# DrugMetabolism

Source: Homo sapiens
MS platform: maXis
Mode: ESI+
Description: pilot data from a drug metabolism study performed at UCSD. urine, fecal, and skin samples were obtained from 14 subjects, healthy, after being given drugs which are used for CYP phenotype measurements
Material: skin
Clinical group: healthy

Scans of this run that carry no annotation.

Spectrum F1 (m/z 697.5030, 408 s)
[563.3808,34] [554.3818,32] [525.3599,48] [505.3352,39]
[496.3355,95] [467.3067,88] [447.2944,54] [438.7898,36]
[438.2913,100] [409.2711,61] [389.2503,35] [380.2496,67]
[302.2081,43] [286.8575,32] [273.1861,49] [267.1772,67]
[247.8256,33] [244.1633,34] [233.1761,60] [186.1232,78]
[175.1287,59] [115.0716,57]

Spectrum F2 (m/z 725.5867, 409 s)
[725.5897,100] [723.6440,4] [723.5735,39] [723.4734,14]
[722.5540,5] [721.5616,3] [685.4152,6] [665.4586,3]
[664.4525,12] [663.4485,11] [608.4304,3] [607.3851,5]
[551.3390,5] [495.2744,7] [439.2081,3] [383.1448,3]
[309.2882,3] [265.1714,3] [139.1093,4] [137.1037,4]
[117.0892,5] [108.0834,8]

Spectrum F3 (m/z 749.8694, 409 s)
[747.6244,7] [731.5093,7] [447.2982,8] [317.8922,11]
[291.2106,8] [284.2646,18] [283.2638,100] [253.8444,12]
[244.1639,10] [233.1747,17] [227.1994,13] [215.1456,7]
[195.1501,8] [175.1296,28] [166.1280,22] [157.1213,11]
[137.1033,11] [117.0864,22] [115.0699,9] [108.0827,6]
[101.0896,11] [99.0741,7]

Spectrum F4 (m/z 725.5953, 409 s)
[725.5908,100] [723.6767,3] [723.5728,26] [723.4832,12]
[721.5281,3] [685.4321,4] [664.4547,16] [663.4451,11]
[609.3917,3] [608.4009,3] [607.3919,6] [551.3348,9]
[495.2663,6] [407.3267,3] [392.2104,2] [309.2813,2]
[283.1654,3] [252.1625,3] [177.1081,2] [175.1348,4]
[117.0865,3] [101.0907,3]

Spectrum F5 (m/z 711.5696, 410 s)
[711.5730,89] [709.9751,9] [709.5657,10] [709.4648,100]
[707.8298,12] [679.4581,7] [367.1478,9] [366.1350,20]
[365.1372,10] [357.2029,8] [273.2043,7] [233.1716,23]
[227.1925,6] [215.1531,6] [175.1317,13] [166.1268,8]
[157.1159,8] [137.1049,10] [126.0610,6] [117.0866,15]
[99.0760,9] [87.0395,10]

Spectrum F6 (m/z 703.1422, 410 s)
[699.5454,25] [699.4986,29] [525.8491,33] [496.3292,24]
[467.3087,59] [438.7832,36] [438.2869,51] [409.2678,30]
[389.2611,26] [380.2466,35] [365.1358,100] [313.1992,22]
[284.2633,36] [283.2597,72] [267.1716,31] [248.1669,28]
[233.1746,56] [193.7689,27] [175.1313,48] [117.0895,53]
[108.0809,50] [99.0763,43]

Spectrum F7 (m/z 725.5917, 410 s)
[725.5909,100] [723.5699,28] [723.4850,9] [722.5663,4]
[686.4417,3] [665.4479,2] [664.4576,9] [663.4517,16]
[641.4118,2] [607.3965,10] [552.3214,4] [551.3209,3]
[496.2674,3] [439.2037,3] [309.2759,4] [283.2612,3]
[233.1736,4] [213.1190,2] [195.1473,3] [166.1246,5]
[117.0897,5] [115.0690,3]

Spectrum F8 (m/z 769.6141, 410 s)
[769.6162,100] [768.0428,1] [767.6039,8] [767.5002,3]
[766.4254,2] [765.6047,1] [737.4909,3] [718.1291,2]
[621.4631,1] [483.2745,1] [447.2829,2] [424.2744,1]
[317.8918,3] [309.2755,4] [292.8731,1] [284.2644,3]
[283.2556,2] [253.8516,1] [214.9806,2] [213.0013,1]
[178.9977,2] [177.1207,1]

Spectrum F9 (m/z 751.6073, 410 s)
[751.6043,100] [749.5845,14] [749.5003,10] [679.4558,11]
[505.3341,14] [447.2958,11] [317.8903,10] [291.2132,10]
[284.2650,20] [283.2641,64] [244.1644,10] [233.1750,19]
[228.1961,12] [227.2005,14] [224.1716,10] [215.1566,10]
[206.1347,18] [175.1378,11] [137.1029,10] [117.0887,30]
[115.0700,14] [108.0816,27]

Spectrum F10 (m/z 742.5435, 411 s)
[740.5741,20] [739.6106,38] [708.6630,13] [485.3788,14]
[444.2582,13] [435.2939,16] [434.3046,15] [433.3036,23]
[397.3880,15] [349.2591,23] [309.2826,13] [307.2106,16]
[283.2619,36] [233.1749,74] [198.0410,14] [175.1316,71]
[173.1184,15] [166.1317,22] [117.0874,100] [115.0685,32]
[108.0871,30] [87.0394,32]

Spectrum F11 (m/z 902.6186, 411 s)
[902.6203,100] [900.6462,10] [900.5819,5] [900.2809,9]
[900.1395,6] [900.0639,4] [899.9562,8] [899.7013,5]
[899.5881,8] [899.1230,9] [898.5997,4] [862.0753,4]
[677.4318,6] [659.3600,5] [563.3743,5] [309.2805,6]
[302.2023,6] [234.1748,5] [215.1397,6] [187.0953,4]
[117.0890,7] [87.0367,5]

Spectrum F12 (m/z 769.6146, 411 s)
[769.6168,100] [767.6469,4] [767.6004,5] [767.5225,3]
[767.4084,2] [766.6240,1] [765.8529,1] [765.6691,2]
[765.5748,3] [745.9457,2] [355.9074,2] [326.7082,2]
[309.2832,9] [291.2142,2] [283.2587,2] [233.1731,3]
[215.1458,3] [206.1360,2] [204.1527,1] [175.1268,4]
[117.0911,2] [87.0375,2]

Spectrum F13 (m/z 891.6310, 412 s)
[889.6051,31] [888.5959,59] [888.1025,100] [887.6090,47]
[853.5975,25] [795.5417,22] [793.5314,24] [679.4615,34]
[621.4189,27] [563.3755,27] [476.8369,21] [447.2924,56]
[302.7081,32] [302.2064,36] [244.1679,25] [215.1427,43]
[186.1212,56] [175.1314,55] [157.1198,52] [118.0921,29]
[117.0856,45] [99.0778,24]

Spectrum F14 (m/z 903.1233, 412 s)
[903.1223,100] [901.6185,23] [901.2089,3] [900.9709,3]
[900.6437,15] [900.1929,6] [900.1451,7] [899.6672,5]
[899.5813,4] [865.9616,3] [849.5776,3] [796.5410,4]
[679.4537,6] [621.4244,3] [563.3753,3] [397.2098,3]
[302.2035,3] [233.1758,3] [206.1444,3] [138.0907,5]
[117.0866,10] [103.0720,3]

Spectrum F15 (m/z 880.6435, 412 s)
[878.7332,19] [878.6282,14] [877.6714,15] [817.6752,25]
[407.2976,20] [378.2851,19] [347.2358,15] [309.2760,90]
[291.2145,20] [262.1968,66] [233.1730,46] [229.1386,18]
[224.1663,24] [217.1065,36] [204.1575,16] [175.1305,100]
[166.1246,34] [159.1400,39] [117.0908,28] [115.0731,35]
[99.0743,18] [87.0390,34]

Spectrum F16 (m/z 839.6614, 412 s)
[839.6573,100] [836.6959,2] [835.6994,4] [821.5629,2]
[819.5662,5] [791.6757,2] [737.5137,2] [680.6229,3]
[636.5932,2] [437.3456,2] [367.1129,4] [365.1436,2]
[309.2792,3] [283.2576,5] [227.1990,2] [195.1475,2]
[175.1315,4] [150.0880,2] [141.1617,2] [133.0825,2]
[115.0618,3] [87.0399,2]

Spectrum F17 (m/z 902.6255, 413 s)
[902.6231,100] [900.6555,8] [900.1367,14] [899.9571,2]
[899.6661,4] [899.5801,2] [899.4216,2] [899.1459,3]
[898.5687,2] [853.5776,3] [797.5381,2] [735.4879,3]
[621.4174,3] [563.3783,2] [562.3802,2] [447.2881,3]
[309.2734,2] [304.2082,2] [264.1998,3] [215.1460,3]
[117.0848,3] [101.0919,2]

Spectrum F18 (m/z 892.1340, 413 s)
[889.1150,30] [888.6146,39] [888.0941,50] [887.6025,26]
[853.5779,26] [796.5401,24] [737.5112,50] [621.4276,36]
[563.3795,36] [505.3344,34] [447.2940,100] [389.2690,35]
[331.2330,24] [302.2094,24] [273.1876,80] [244.1665,41]
[215.1407,56] [186.1241,42] [175.1295,31] [117.0872,58]
[115.0729,35] [101.0901,24]

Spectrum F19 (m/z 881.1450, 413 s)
[878.7119,23] [877.6673,16] [365.2548,15] [310.2776,28]
[309.2809,56] [291.2164,50] [283.2684,18] [262.1981,46]
[233.1720,42] [217.1025,37] [204.1553,22] [176.1389,17]
[175.1302,100] [166.1246,37] [159.1344,19] [157.1208,48]
[137.1049,44] [117.0869,91] [115.0719,47] [108.0805,23]
[101.0923,26] [99.0746,38]

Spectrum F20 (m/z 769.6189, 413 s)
[769.6180,100] [767.6005,3] [767.4968,5] [766.5963,1]
[765.8680,1] [740.5493,1] [735.7577,1] [703.9966,1]
[505.3379,1] [401.2914,1] [395.3295,1] [354.3253,1]
[317.8929,1] [309.2769,6] [285.2745,1] [284.2668,1]
[283.2672,3] [233.1730,1] [217.1103,1] [175.1294,2]
[166.1243,1] [85.0964,1]

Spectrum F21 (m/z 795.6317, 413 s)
[795.6306,100] [661.4545,2] [612.4140,3] [554.3929,2]
[496.3228,6] [447.2839,4] [325.2155,2] [310.2865,4]
[309.2807,6] [302.2068,3] [284.2693,5] [283.2644,22]
[267.1686,3] [244.1671,5] [227.2012,9] [215.1543,3]
[177.1207,3] [175.1310,5] [159.1340,3] [117.0874,5]
[99.1097,3] [99.0760,3]

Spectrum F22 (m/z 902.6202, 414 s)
[902.6211,100] [900.9527,1] [900.6440,12] [900.5828,2]
[900.1382,14] [899.6880,3] [899.6190,3] [899.5739,2]
[899.1384,3] [795.5531,1] [738.5193,1] [737.5807,1]
[737.4918,3] [679.4515,3] [623.4269,1] [563.3674,2]
[447.2951,2] [331.7260,2] [244.1601,2] [215.1452,2]
[176.1394,2] [117.0888,2]

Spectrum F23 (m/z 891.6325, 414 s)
[888.6064,30] [888.0936,62] [887.6062,39] [853.5807,43]
[735.4853,34] [679.4601,40] [621.4195,53] [563.3717,34]
[505.3427,44] [302.2071,32] [273.1857,45] [244.1644,100]
[233.1741,39] [215.1389,31] [206.1419,41] [186.1204,49]
[185.1144,40] [175.1321,60] [157.1195,33] [157.1034,30]
[117.0899,52] [99.0765,62]

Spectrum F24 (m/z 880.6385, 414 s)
[878.7251,39] [483.3555,26] [349.2601,39] [320.7371,22]
[320.2390,33] [310.2765,22] [309.2762,78] [291.2180,53]
[283.2608,35] [262.1960,47] [233.1760,70] [224.1676,29]
[204.1552,22] [176.1324,33] [175.1317,100] [173.1130,21]
[166.1239,31] [157.1212,28] [117.0876,45] [115.0715,22]
[108.0807,48] [99.0765,31]

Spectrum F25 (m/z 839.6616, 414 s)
[839.6588,100] [837.7054,3] [836.7071,4] [835.7020,2]
[825.1625,2] [680.6299,4] [662.6114,5] [521.4802,2]
[445.2444,2] [437.3440,2] [415.2618,2] [335.7013,2]
[309.2825,4] [297.3089,2] [284.2097,2] [283.2576,2]
[233.1796,3] [227.1928,2] [172.1075,2] [135.0985,2]
[115.0693,2] [101.0967,2]

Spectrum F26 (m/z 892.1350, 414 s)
[888.6031,28] [888.1000,30] [853.5874,39] [795.5344,34]
[737.5014,54] [679.4686,40] [621.4196,34] [563.3765,37]
[505.3341,34] [447.2981,39] [389.2490,29] [331.2305,39]
[302.7083,25] [302.2085,100] [273.1877,40] [244.1669,53]
[233.1749,37] [215.1434,69] [186.1225,70] [175.1308,61]
[117.0871,47] [99.0762,46]

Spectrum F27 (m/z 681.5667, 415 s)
[681.5639,44] [679.5464,20] [483.3588,6] [425.3138,7]
[366.1382,32] [365.1361,100] [349.2628,6] [338.1076,9]
[337.1039,68] [291.2180,18] [233.1753,19] [204.1526,14]
[195.1474,13] [175.1316,49] [166.1257,12] [137.1026,24]
[117.0870,65] [115.0722,19] [108.0818,26] [101.0911,6]
[99.0767,14] [87.0383,8]

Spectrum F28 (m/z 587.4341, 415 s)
[585.3270,11] [558.0054,27] [507.4224,30] [483.3508,12]
[425.3098,13] [411.3598,31] [367.2739,17] [333.1919,13]
[234.1776,11] [233.1730,33] [215.1543,18] [195.1488,14]
[175.1314,89] [137.1022,52] [133.0827,12] [118.0898,12]
[117.0873,96] [115.0693,25] [108.0817,100] [99.0762,25]
[87.0366,36] [79.0585,12]

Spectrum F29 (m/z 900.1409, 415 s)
[900.1442,100] [898.5770,25] [897.7771,24] [897.6160,25]
[796.5555,44] [681.4641,27] [680.4615,35] [679.4566,27]
[622.4329,22] [621.4512,26] [621.4162,43] [563.3788,36]
[505.3293,47] [447.2878,27] [302.7133,57] [302.2053,35]
[283.2661,23] [273.1792,40] [233.1682,47] [175.1283,35]
[117.0880,50] [115.0697,41]

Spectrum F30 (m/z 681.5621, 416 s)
[681.5646,59] [679.5396,14] [679.4480,7] [366.1388,19]
[365.1353,100] [349.2544,8] [338.1046,7] [337.1035,48]
[291.2178,11] [233.1732,23] [204.1501,9] [176.1341,8]
[175.1312,47] [166.1258,12] [157.1187,19] [137.1046,24]
[117.0869,64] [115.0712,20] [108.0820,37] [101.0908,16]
[99.0763,17] [87.0392,20]
